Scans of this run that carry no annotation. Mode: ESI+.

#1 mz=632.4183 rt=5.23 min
337.2528 (rel. 4),
355.2637 (rel. 100),
356.2678 (rel. 21),
357.2671 (rel. 4),
373.2729 (rel. 41),
374.2738 (rel. 10),
410.2542 (rel. 3),
419.2607 (rel. 3),
428.2691 (rel. 8),
431.2739 (rel. 6),
437.2750 (rel. 8),
437.7762 (rel. 4),
447.2453 (rel. 7),
448.2491 (rel. 3),
465.2512 (rel. 11),
623.9065 (rel. 3)

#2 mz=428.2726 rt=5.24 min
245.1551 (rel. 5),
337.2527 (rel. 4),
355.2630 (rel. 100),
356.2668 (rel. 25),
357.2679 (rel. 4),
373.2732 (rel. 9)

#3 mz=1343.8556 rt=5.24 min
839.5640 (rel. 100),
840.5684 (rel. 58),
841.5692 (rel. 18)

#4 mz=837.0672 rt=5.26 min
355.2663 (rel. 3),
373.2708 (rel. 7),
426.3202 (rel. 6),
431.2769 (rel. 100),
432.2793 (rel. 21),
449.2888 (rel. 6),
632.4120 (rel. 4),
817.5815 (rel. 7)

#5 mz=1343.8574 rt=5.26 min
839.5627 (rel. 100),
840.5672 (rel. 51),
841.5726 (rel. 15),
842.5659 (rel. 5)

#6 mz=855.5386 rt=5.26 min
340.9294 (rel. 5),
355.2648 (rel. 6),
431.2746 (rel. 9),
447.2413 (rel. 9),
448.2495 (rel. 4),
465.2545 (rel. 28),
466.2570 (rel. 10),
500.2363 (rel. 5),
855.5281 (rel. 100)

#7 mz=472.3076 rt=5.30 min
69.0332 (rel. 2),
189.1273 (rel. 2),
207.1142 (rel. 2),
355.2591 (rel. 2),
395.2342 (rel. 2),
396.2774 (rel. 4),
397.2803 (rel. 4),
415.2820 (rel. 2),
431.2766 (rel. 3),
449.2603 (rel. 3),
454.2946 (rel. 12),
455.2962 (rel. 3),
472.3045 (rel. 100)

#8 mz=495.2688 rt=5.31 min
286.0024 (rel. 53),
429.2277 (rel. 45),
447.2420 (rel. 85),
465.2582 (rel. 100),
466.2571 (rel. 62),
476.2816 (rel. 55)

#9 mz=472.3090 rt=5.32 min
95.0495 (rel. 4),
454.2900 (rel. 8),
472.3062 (rel. 100)

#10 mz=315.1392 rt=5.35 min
120.0808 (rel. 10),
121.0881 (rel. 6),
122.0592 (rel. 8),
124.0736 (rel. 16),
136.1106 (rel. 4),
138.0913 (rel. 5),
166.0867 (rel. 9),
178.0524 (rel. 3),
180.1016 (rel. 100),
181.1059 (rel. 11),
204.0329 (rel. 26),
205.0345 (rel. 6),
206.0478 (rel. 5),
210.0476 (rel. 3),
222.0436 (rel. 35),
223.0437 (rel. 6),
224.0573 (rel. 6),
240.0543 (rel. 33),
258.0643 (rel. 6)

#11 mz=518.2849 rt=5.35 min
395.2283 (rel. 23),
396.2289 (rel. 6),
413.2375 (rel. 41),
414.2395 (rel. 14),
431.2479 (rel. 100),
432.2512 (rel. 23),
433.2586 (rel. 3),
449.2568 (rel. 69),
450.2601 (rel. 19),
467.2679 (rel. 83),
468.2722 (rel. 24),
469.2724 (rel. 5)

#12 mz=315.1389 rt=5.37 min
94.0652 (rel. 4),
120.0812 (rel. 4),
121.0880 (rel. 4),
122.0606 (rel. 15),
124.0743 (rel. 14),
138.0931 (rel. 7),
162.0906 (rel. 5),
166.0841 (rel. 8),
178.0554 (rel. 5),
180.1018 (rel. 100),
181.1025 (rel. 12),
198.0484 (rel. 4),
204.0329 (rel. 32),
206.0497 (rel. 7),
222.0431 (rel. 41),
224.0576 (rel. 8),
240.0547 (rel. 40),
258.0609 (rel. 11),
301.1531 (rel. 8)

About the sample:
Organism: Homo sapiens
Mass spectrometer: maXis
Preparation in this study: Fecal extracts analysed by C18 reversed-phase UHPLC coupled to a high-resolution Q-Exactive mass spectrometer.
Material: feces
Clinical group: Crohn's disease
Dataset: IBD Severity Part 2 Human Samples
